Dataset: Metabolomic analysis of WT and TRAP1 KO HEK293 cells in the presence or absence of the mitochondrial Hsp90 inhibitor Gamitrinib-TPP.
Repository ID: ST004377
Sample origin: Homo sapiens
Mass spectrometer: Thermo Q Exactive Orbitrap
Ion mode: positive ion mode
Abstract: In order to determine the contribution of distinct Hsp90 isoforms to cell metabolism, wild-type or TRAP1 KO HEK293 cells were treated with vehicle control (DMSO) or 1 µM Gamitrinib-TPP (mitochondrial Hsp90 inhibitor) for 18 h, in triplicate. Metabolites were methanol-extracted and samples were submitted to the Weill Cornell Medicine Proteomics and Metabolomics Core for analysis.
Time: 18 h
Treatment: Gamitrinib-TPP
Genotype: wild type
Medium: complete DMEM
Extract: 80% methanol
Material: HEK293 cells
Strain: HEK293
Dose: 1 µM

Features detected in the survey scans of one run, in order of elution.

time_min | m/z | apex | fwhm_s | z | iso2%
9.17 | 250.051 | 1.0e5 | 15 | - | -
9.17 | 203.053 | 8.7e4 | 16 | - | -
9.17 | 119.049 | 7.2e4 | 15 | - | -
9.17 | 227.064 | 6.0e4 | 9 | - | -
9.17 | 367.081 | 4.2e4 | 11 | - | -
9.17 | 218.034 | 3.8e4 | 31 | - | -
9.17 | 198.209 | 3.6e4 | 28 | - | -
9.17 | 118.065 | 3.0e4 | 13 | - | -
9.17 | 400.091 | 2.9e4 | 11 | - | -
9.17 | 148.122 | 2.4e4 | 11 | - | -
9.17 | 576.141 | 2.3e4 | 9 | - | -
9.17 | 581.165 | 2.1e4 | 7 | - | -
9.17 | 201.072 | 2.0e4 | 32 | - | -
9.17 | 537.166 | 2.0e4 | 63 | - | -
9.17 | 327.008 | 2.0e4 | 80 | - | -
9.17 | 183.024 | 1.9e4 | 23 | - | -
9.17 | 268.060 | 1.8e4 | 15 | - | -
9.17 | 236.073 | 1.7e4 | 6 | - | -
9.17 | 307.062 | 1.7e4 | 20 | - | -
9.17 | 169.097 | 1.6e4 | 70 | - | -
9.19 | 123.044 | 2.9e5 | 14 | 1 | -
9.19 | 140.002 | 1.9e5 | 165 | - | -
9.19 | 223.108 | 1.2e5 | 15 | 1 | -
9.19 | 185.059 | 5.6e4 | 51 | - | -
9.19 | 384.114 | 5.5e4 | 14 | - | -
9.19 | 162.124 | 5.1e4 | 15 | - | -
9.19 | 321.076 | 5.1e4 | 16 | - | -
9.19 | 164.070 | 5.0e4 | 15 | - | -
9.19 | 389.063 | 3.8e4 | 12 | - | -
9.19 | 389.132 | 3.4e4 | 15 | - | -
9.19 | 280.090 | 3.2e4 | 11 | - | -
9.19 | 565.187 | 3.0e4 | 9 | - | -
9.19 | 603.146 | 2.8e4 | 13 | - | -
9.19 | 351.103 | 2.6e4 | 9 | - | -
9.19 | 187.180 | 2.5e4 | 53 | - | -
9.19 | 455.088 | 2.5e4 | 10 | - | -
9.19 | 147.115 | 2.4e4 | 14 | - | -
9.19 | 164.128 | 2.3e4 | 83 | - | -
9.19 | 598.135 | 2.0e4 | 6 | - | -
9.19 | 202.144 | 2.0e4 | 68 | - | -
9.19 | 263.031 | 1.9e4 | 19 | - | -
9.19 | 171.138 | 1.9e4 | 71 | - | -
9.19 | 87.055 | 1.9e4 | 33 | - | -
9.19 | 127.112 | 1.7e4 | 49 | - | -
9.21 | 183.078 | 6.7e4 | 16 | - | -
9.21 | 445.145 | 4.9e4 | 11 | - | -
9.21 | 258.108 | 4.6e4 | 13 | - | -
9.21 | 311.022 | 4.1e4 | 20 | - | -
9.21 | 158.013 | 4.0e4 | 61 | - | -
9.21 | 401.102 | 3.9e4 | 13 | - | -
9.21 | 137.060 | 3.8e4 | 16 | - | -
9.21 | 466.117 | 3.5e4 | 15 | - | -
9.21 | 223.008 | 3.0e4 | 48 | - | -
9.21 | 505.086 | 2.7e4 | 13 | - | -
9.21 | 304.175 | 2.2e4 | 77 | - | -
9.21 | 218.139 | 1.7e4 | 50 | - | -
9.23 | 147.044 | 2.5e5 | 16 | 1 | -
9.23 | 305.098 | 1.7e5 | 18 | 1 | 16
9.23 | 327.080 | 1.4e5 | 19 | 1 | 16
9.23 | 429.101 | 1.2e5 | 14 | 1 | -
9.23 | 242.019 | 1.1e5 | 18 | - | -
9.23 | 182.088 | 8.5e4 | 16 | - | -
9.23 | 280.049 | 7.8e4 | 16 | - | -
9.23 | 367.150 | 7.3e4 | 13 | - | -
9.23 | 302.031 | 5.9e4 | 20 | - | -
9.23 | 267.071 | 5.4e4 | 14 | - | -
9.23 | 423.084 | 4.3e4 | 14 | - | -
9.23 | 489.109 | 4.0e4 | 15 | - | -
9.23 | 264.071 | 4.0e4 | 16 | - | -
9.23 | 261.144 | 3.4e4 | 22 | - | -
9.23 | 407.106 | 3.3e4 | 14 | - | -
9.23 | 571.112 | 2.2e4 | 13 | - | -
9.23 | 159.169 | 2.1e4 | 91 | - | -
9.23 | 466.037 | 2.1e4 | 15 | - | -
9.23 | 211.144 | 2.0e4 | 14 | - | -
9.23 | 115.075 | 1.8e4 | 21 | - | -
9.23 | 182.097 | 1.8e4 | 9 | - | -
9.23 | 384.076 | 1.7e4 | 8 | - | -
9.25 | 368.057 | 9.9e4 | 19 | 1 | -
9.25 | 286.053 | 7.4e4 | 18 | - | -
9.25 | 228.098 | 6.6e4 | 11 | - | -
9.25 | 384.034 | 4.6e4 | 21 | - | -
9.25 | 242.053 | 4.4e4 | 125 | - | -
9.25 | 332.009 | 3.5e4 | 22 | - | -
9.25 | 274.187 | 2.5e4 | 17 | - | -
9.25 | 566.197 | 2.5e4 | 10 | - | -
9.25 | 264.001 | 2.5e4 | 18 | - | -
9.25 | 588.178 | 2.3e4 | 9 | - | -
9.25 | 168.099 | 2.3e4 | 8 | - | -
9.25 | 324.093 | 2.2e4 | 15 | - | -
9.25 | 107.049 | 2.2e4 | 14 | - | -
9.25 | 84.057 | 1.8e4 | 16 | - | -
9.25 | 166.048 | 1.8e4 | 10 | - | -
9.25 | 392.030 | 1.7e4 | 13 | - | -
9.27 | 308.048 | 1.4e5 | 20 | - | -
9.27 | 248.027 | 9.3e4 | 20 | - | -
9.27 | 343.058 | 5.9e4 | 19 | - | -
9.27 | 284.003 | 4.1e4 | 18 | - | -
9.27 | 450.059 | 3.3e4 | 22 | - | -
9.27 | 384.089 | 2.6e4 | 11 | - | -
9.27 | 150.128 | 1.9e4 | 76 | - | -
9.27 | 159.065 | 1.7e4 | 77 | - | -
9.29 | 173.092 | 1.5e5 | 11 | - | -
9.29 | 406.071 | 3.0e4 | 11 | - | -
9.29 | 148.039 | 2.7e4 | 20 | - | -
9.29 | 155.082 | 2.2e4 | 76 | - | -
9.29 | 324.013 | 2.1e4 | 18 | - | -
9.29 | 445.075 | 2.0e4 | 9 | - | -
9.29 | 330.029 | 1.9e4 | 28 | - | -
9.29 | 513.083 | 1.8e4 | 11 | - | -
9.29 | 237.979 | 1.8e4 | 28 | - | -
9.29 | 331.003 | 1.6e4 | 35 | - | -
9.31 | 282.068 | 2.3e4 | 9 | - | -
9.31 | 117.102 | 2.3e4 | 49 | - | -
9.31 | 324.022 | 2.1e4 | 18 | - | -
9.34 | 330.008 | 1.7e4 | 44 | - | -
9.34 | 345.027 | 1.6e4 | 9 | - | -
9.36 | 203.015 | 1.0e5 | 18 | - | -
9.36 | 156.102 | 5.5e4 | 21 | - | -
9.36 | 179.994 | 3.1e4 | 31 | - | -
9.38 | 173.078 | 2.0e4 | 52 | - | -
9.40 | 286.943 | 1.9e4 | 35 | - | -
9.42 | 247.004 | 2.5e5 | 54 | 1 | -
9.42 | 157.061 | 1.5e5 | 16 | - | -
9.42 | 262.982 | 1.3e5 | 54 | - | -
9.42 | 232.118 | 4.8e4 | 21 | - | -
9.42 | 344.984 | 3.9e4 | 62 | - | -
9.42 | 177.087 | 3.3e4 | 13 | - | -
9.42 | 286.996 | 2.9e4 | 31 | - | -
9.42 | 343.234 | 2.9e4 | 14 | - | -
9.42 | 302.974 | 2.3e4 | 42 | - | -
9.42 | 160.901 | 2.1e4 | 34 | - | -
9.42 | 278.955 | 1.7e4 | 22 | - | -
9.45 | 194.048 | 1.7e5 | 16 | 1 | -
9.45 | 184.920 | 3.1e4 | 33 | - | -
9.45 | 244.932 | 3.1e4 | 37 | - | -
9.45 | 411.010 | 2.3e4 | 33 | - | -
9.45 | 270.965 | 2.1e4 | 45 | - | -
9.45 | 186.112 | 1.9e4 | 48 | - | -
9.47 | 106.972 | 3.3e4 | 70 | - | -
9.47 | 244.129 | 3.2e4 | 9 | - | -
9.47 | 247.079 | 1.9e4 | 17 | - | -
9.47 | 316.080 | 1.7e4 | 30 | - | -
9.49 | 281.054 | 4.2e4 | 16 | - | -
9.49 | 246.108 | 3.5e4 | 16 | - | -
9.49 | 78.956 | 3.0e4 | 72 | - | -
9.49 | 309.052 | 2.3e4 | 27 | - | -
9.49 | 133.982 | 1.8e4 | 30 | - | -
9.49 | 363.057 | 1.7e4 | 16 | - | -
9.51 | 144.928 | 1.8e5 | 41 | - | -
9.51 | 210.957 | 4.2e4 | 44 | - | -
9.51 | 104.103 | 2.5e4 | 19 | - | -
9.53 | 168.946 | 1.1e5 | 37 | - | -
9.53 | 287.059 | 8.6e4 | 16 | 1 | 12
9.53 | 238.012 | 5.1e4 | 17 | - | -
9.53 | 331.024 | 4.3e4 | 16 | - | -
9.53 | 234.918 | 3.8e4 | 33 | - | -
9.53 | 248.124 | 3.0e4 | 16 | - | -
9.53 | 277.089 | 2.8e4 | 22 | - | -
9.53 | 86.024 | 2.6e4 | 48 | - | -
9.53 | 204.098 | 1.6e4 | 20 | - | -
9.56 | 265.077 | 7.2e4 | 19 | - | -
9.56 | 321.914 | 3.9e4 | 30 | - | -
9.56 | 203.103 | 3.4e4 | 16 | - | -
9.56 | 226.988 | 3.2e4 | 47 | - | -
9.56 | 309.041 | 3.2e4 | 19 | - | -
9.56 | 189.970 | 3.0e4 | 45 | - | -
9.56 | 278.903 | 2.8e4 | 32 | - | -
9.56 | 303.036 | 2.4e4 | 17 | - | -
9.56 | 284.059 | 1.8e4 | 19 | - | -
9.56 | 94.045 | 1.7e4 | 39 | - | -
9.56 | 148.035 | 1.6e4 | 17 | - | -
9.58 | 127.050 | 2.0e5 | 13 | - | -
9.58 | 175.108 | 2.0e5 | 16 | 1 | -
9.58 | 147.076 | 5.0e4 | 15 | - | -
9.58 | 278.123 | 3.9e4 | 24 | - | -
9.58 | 338.884 | 2.9e4 | 29 | - | -
9.58 | 219.072 | 2.3e4 | 9 | - | -
9.58 | 238.074 | 2.0e4 | 11 | - | -
9.60 | 197.090 | 6.9e4 | 21 | - | -
9.60 | 147.118 | 2.4e4 | 22 | - | -
9.60 | 262.077 | 2.3e4 | 22 | - | -
9.62 | 148.114 | 8.8e4 | 24 | - | -
9.62 | 104.111 | 3.7e4 | 26 | - | -
9.62 | 323.909 | 2.4e4 | 32 | - | -
9.62 | 105.104 | 2.0e4 | 20 | - | -
9.64 | 322.910 | 1.4e5 | 32 | - | -
9.64 | 304.899 | 2.5e4 | 37 | - | -
9.67 | 296.918 | 1.9e4 | 29 | - | -
9.67 | 84.056 | 1.8e4 | 62 | - | -
9.69 | 147.959 | 1.8e4 | 37 | - | -
9.71 | 104.110 | 2.5e4 | 25 | - | -
9.71 | 202.943 | 1.9e4 | 36 | - | -
9.73 | 284.134 | 6.7e4 | 16 | - | -
9.73 | 250.949 | 2.4e4 | 40 | - | -
9.73 | 245.075 | 2.4e4 | 9 | - | -
9.73 | 149.117 | 2.0e4 | 44 | - | -
9.75 | 202.069 | 2.0e5 | 22 | 1 | -
9.75 | 104.103 | 3.8e4 | 25 | - | -
9.75 | 306.116 | 2.1e4 | 16 | - | -
9.75 | 206.102 | 2.0e4 | 13 | - | -
9.75 | 169.058 | 2.0e4 | 13 | - | -
9.80 | 385.129 | 2.7e5 | 16 | 1 | -
9.80 | 233.107 | 8.2e4 | 16 | - | -
9.80 | 177.087 | 3.9e4 | 13 | - | -
9.80 | 183.044 | 2.6e4 | 12 | - | -
9.80 | 230.113 | 2.4e4 | 12 | - | -
9.80 | 243.109 | 2.2e4 | 14 | - | -
9.80 | 457.112 | 1.9e4 | 13 | - | -
9.80 | 159.076 | 1.8e4 | 23 | - | -
9.80 | 394.301 | 1.7e4 | 37 | - | -
9.80 | 332.145 | 1.6e4 | 22 | - | -
9.82 | 407.111 | 3.9e4 | 16 | - | -
9.82 | 225.022 | 2.8e4 | 21 | - | -
9.82 | 204.994 | 2.3e4 | 68 | - | -
9.82 | 429.093 | 2.1e4 | 13 | - | -
9.82 | 326.123 | 1.9e4 | 17 | - | -
9.82 | 254.080 | 1.7e4 | 9 | - | -
9.84 | 285.043 | 1.6e5 | 25 | 1 | -
9.84 | 371.113 | 3.0e4 | 13 | - | -
9.84 | 234.109 | 2.4e4 | 13 | - | -
9.86 | 180.087 | 1.9e5 | 46 | - | -
9.86 | 210.017 | 1.2e5 | 13 | - | -
9.86 | 148.097 | 1.0e5 | 36 | - | -
9.86 | 243.095 | 4.2e4 | 24 | - | -
9.86 | 276.144 | 2.0e4 | 9 | - | -
9.88 | 229.118 | 2.1e5 | 19 | 1 | -
9.88 | 204.009 | 1.2e5 | 10 | - | -
9.88 | 149.027 | 6.1e4 | 14 | - | -
9.88 | 174.087 | 3.3e4 | 19 | - | -
9.88 | 209.069 | 2.4e4 | 13 | - | -
9.88 | 266.172 | 2.3e4 | 18 | - | -
9.88 | 273.108 | 2.2e4 | 15 | - | -
9.88 | 443.124 | 1.9e4 | 18 | - | -
9.88 | 96.922 | 1.8e4 | 43 | - | -
9.90 | 247.140 | 1.4e5 | 14 | 1 | -
9.90 | 290.160 | 7.0e4 | 13 | - | -
9.90 | 264.062 | 7.0e4 | 26 | - | -
9.90 | 216.066 | 2.5e4 | 15 | - | -
9.93 | 279.039 | 1.3e5 | 30 | 1 | -
9.93 | 265.059 | 8.2e4 | 25 | - | -
9.93 | 146.092 | 7.1e4 | 49 | - | -
9.93 | 301.021 | 5.5e4 | 24 | - | -
9.93 | 261.144 | 3.7e4 | 21 | - | -
9.93 | 361.041 | 2.7e4 | 22 | - | -
9.93 | 161.092 | 2.7e4 | 23 | - | -
9.93 | 113.046 | 2.4e4 | 50 | - | -
9.93 | 225.034 | 2.4e4 | 22 | - | -
9.93 | 547.182 | 2.2e4 | 11 | - | -
9.93 | 121.974 | 2.1e4 | 25 | - | -
9.93 | 366.083 | 2.1e4 | 8 | - | -
9.95 | 193.095 | 9.8e4 | 15 | - | -
9.95 | 190.107 | 5.8e4 | 19 | - | -
9.95 | 147.022 | 5.1e4 | 11 | - | -
9.95 | 236.073 | 5.0e4 | 16 | - | -
9.95 | 401.214 | 3.9e4 | 13 | - | -
9.95 | 261.121 | 3.5e4 | 18 | - | -
9.95 | 113.035 | 2.3e4 | 13 | - | -
9.95 | 344.101 | 2.3e4 | 8 | - | -
9.95 | 287.040 | 2.3e4 | 24 | - | -
9.95 | 288.105 | 2.1e4 | 6 | - | -
9.95 | 244.067 | 1.9e4 | 31 | - | -
9.95 | 164.107 | 1.9e4 | 52 | - | -
9.95 | 239.089 | 1.7e4 | 9 | - | -
9.97 | 224.059 | 1.3e5 | 11 | - | -
9.97 | 235.080 | 9.0e4 | 19 | - | -
9.97 | 114.055 | 4.4e4 | 11 | - | -
9.97 | 383.103 | 3.0e4 | 18 | - | -
9.97 | 339.059 | 2.8e4 | 23 | - | -
9.97 | 365.105 | 2.6e4 | 15 | - | -
9.97 | 473.092 | 2.3e4 | 16 | - | -
9.97 | 175.119 | 2.2e4 | 18 | - | -
9.97 | 154.123 | 2.2e4 | 82 | - | -
9.97 | 177.069 | 2.1e4 | 7 | - | -
9.97 | 399.080 | 2.0e4 | 14 | - | -
9.97 | 452.880 | 2.0e4 | 9 | - | -
9.97 | 266.123 | 1.7e4 | 15 | - | -
9.97 | 391.089 | 1.7e4 | 7 | - | -
9.99 | 383.115 | 2.1e5 | 16 | 1 | -
9.99 | 393.297 | 8.2e4 | 28 | - | -
9.99 | 162.076 | 7.4e4 | 35 | - | -
9.99 | 304.087 | 7.2e4 | 16 | - | -
9.99 | 90.091 | 6.5e4 | 221 | - | -
9.99 | 252.144 | 6.4e4 | 24 | - | -
9.99 | 335.094 | 6.2e4 | 10 | - | -
9.99 | 198.089 | 4.8e4 | 10 | - | -
9.99 | 306.030 | 4.6e4 | 11 | - | -
9.99 | 495.074 | 4.6e4 | 14 | - | -
9.99 | 405.199 | 4.1e4 | 20 | - | -
9.99 | 520.984 | 4.0e4 | 14 | - | -
9.99 | 392.105 | 3.4e4 | 6 | - | -
9.99 | 204.098 | 3.3e4 | 9 | - | -
9.99 | 259.190 | 2.9e4 | 28 | - | -
9.99 | 236.150 | 2.6e4 | 10 | - | -
9.99 | 251.031 | 2.6e4 | 15 | - | -
9.99 | 385.003 | 2.5e4 | 12 | - | -
9.99 | 328.011 | 2.3e4 | 19 | - | -
9.99 | 373.322 | 2.3e4 | 55 | - | -
9.99 | 228.232 | 2.1e4 | 39 | - | -
9.99 | 375.198 | 2.1e4 | 10 | - | -
9.99 | 506.988 | 1.9e4 | 15 | - | -
9.99 | 129.054 | 1.8e4 | 44 | - | -
9.99 | 98.071 | 1.8e4 | 49 | - | -
10.01 | 320.065 | 1.6e5 | 25 | 1 | -
10.01 | 329.007 | 1.1e5 | 72 | - | -
10.01 | 80.948 | 9.3e4 | 27 | - | -
10.01 | 176.029 | 8.1e4 | 11 | - | -
10.01 | 233.063 | 6.8e4 | 12 | - | -
10.01 | 509.072 | 6.4e4 | 10 | - | -
10.01 | 406.985 | 6.0e4 | 18 | - | -
10.01 | 203.040 | 3.1e4 | 16 | - | -
10.01 | 364.985 | 2.9e4 | 13 | - | -
10.01 | 323.000 | 2.7e4 | 15 | - | -
10.01 | 120.081 | 2.7e4 | 18 | - | -
10.01 | 194.085 | 2.6e4 | 49 | - | -
10.01 | 239.149 | 2.3e4 | 51 | - | -
10.03 | 307.026 | 1.8e5 | 16 | - | -
10.03 | 72.055 | 9.6e4 | 5 | - | -
10.03 | 184.045 | 9.2e4 | 128 | - | -
10.03 | 459.102 | 5.5e4 | 15 | - | -
10.03 | 142.948 | 5.4e4 | 11 | - | -
10.03 | 424.995 | 5.3e4 | 22 | - | -
10.03 | 220.557 | 4.2e4 | 11 | - | -
10.03 | 164.930 | 3.6e4 | 28 | - | -
10.03 | 282.004 | 3.5e4 | 5 | - | -
10.03 | 277.064 | 2.7e4 | 5 | - | -
10.03 | 107.070 | 1.6e4 | 10 | - | -
10.05 | 275.134 | 8.3e4 | 11 | - | -
10.05 | 79.990 | 5.2e4 | 20 | - | -
10.05 | 258.043 | 4.3e4 | 6 | - | -
10.05 | 124.039 | 3.8e4 | 45 | - | -
10.05 | 164.136 | 3.5e4 | 7 | - | -
10.07 | 154.065 | 1.4e5 | 7 | - | -
10.07 | 140.068 | 9.0e4 | 8 | - | -
10.07 | 126.055 | 5.9e4 | 12 | - | -
10.09 | 166.097 | 2.0e5 | 213 | - | -
10.09 | 132.116 | 1.6e5 | 18 | - | -
10.09 | 255.093 | 9.3e4 | 8 | - | -
10.09 | 212.017 | 5.2e4 | 13 | - | -
10.09 | 125.107 | 2.7e4 | 15 | - | -
10.11 | 334.122 | 1.8e5 | 14 | - | -
10.11 | 329.092 | 9.6e4 | 11 | - | -
10.11 | 216.033 | 9.3e4 | 11 | - | -
10.11 | 180.159 | 6.3e4 | 21 | - | -
10.11 | 394.130 | 5.6e4 | 11 | - | -
10.11 | 392.287 | 2.8e4 | 33 | - | -
10.13 | 132.094 | 2.2e5 | 10 | - | -
10.13 | 496.215 | 1.1e5 | 12 | - | -
10.13 | 210.054 | 1.1e5 | 10 | - | -
10.13 | 410.108 | 5.8e4 | 8 | - | -
10.13 | 388.097 | 5.4e4 | 14 | - | -
10.15 | 366.116 | 2.9e5 | 23 | - | -
10.15 | 192.014 | 1.0e5 | 15 | - | -
10.15 | 343.087 | 7.8e4 | 7 | - | -
10.15 | 155.118 | 6.9e4 | 7 | - | -
10.15 | 115.050 | 6.4e4 | 13 | - | -
10.15 | 199.180 | 3.9e4 | 18 | - | -
10.17 | 190.130 | 1.5e5 | 15 | - | -
10.17 | 96.044 | 7.9e4 | 189 | - | -
10.17 | 260.171 | 3.5e4 | 10 | - | -
10.17 | 544.153 | 3.0e4 | 7 | - | -
10.19 | 542.231 | 1.7e5 | 8 | - | -
10.19 | 438.179 | 1.3e5 | 11 | - | -
10.19 | 365.146 | 1.3e5 | 11 | - | -
10.19 | 131.082 | 8.3e4 | 10 | - | -
10.19 | 221.019 | 4.1e4 | 10 | - | -
10.21 | 547.268 | 2.4e5 | 8 | - | -
10.21 | 343.164 | 2.1e5 | 19 | - | -
10.21 | 152.022 | 1.9e5 | 17 | - | -
10.21 | 116.107 | 7.2e4 | 5 | - | -
10.23 | 195.085 | 2.9e5 | 15 | - | -
10.23 | 426.168 | 9.8e4 | 11 | - | -
10.23 | 414.144 | 9.7e4 | 9 | - | -
10.23 | 286.125 | 8.3e4 | 7 | - | -
10.23 | 298.095 | 8.3e4 | 12 | - | -
10.23 | 247.129 | 8.2e4 | 11 | - | -
10.23 | 367.119 | 4.5e4 | 19 | - | -
10.25 | 249.156 | 2.8e5 | 17 | - | -
10.25 | 87.079 | 2.4e5 | 18 | - | -
10.25 | 389.179 | 1.8e5 | 13 | - | -
10.25 | 522.171 | 1.6e5 | 12 | - | -
10.25 | 317.080 | 9.4e4 | 9 | - | -
10.25 | 127.087 | 7.3e4 | 25 | - | -
10.25 | 593.147 | 3.5e4 | 9 | - | -
10.25 | 96.056 | 2.7e4 | 6 | - | -
10.27 | 72.055 | 2.4e5 | 14 | - | -
10.27 | 158.165 | 2.3e5 | 160 | - | -
10.27 | 198.097 | 1.1e5 | 17 | - | -
10.27 | 202.056 | 1.0e5 | 16 | - | -
10.27 | 128.143 | 9.7e4 | 27 | - | -
10.27 | 331.110 | 8.1e4 | 8 | - | -
10.27 | 462.179 | 4.0e4 | 5 | - | -
10.29 | 168.077 | 1.4e5 | 39 | - | -
10.29 | 173.030 | 1.1e5 | 11 | - | -
10.29 | 159.113 | 7.1e4 | 16 | - | -
10.31 | 214.067 | 1.7e5 | 14 | - | -
10.31 | 120.062 | 1.6e5 | 9 | - | -
10.31 | 287.146 | 1.5e5 | 9 | - | -
10.31 | 309.128 | 8.7e4 | 7 | - | -
10.31 | 108.081 | 8.5e4 | 20 | - | -
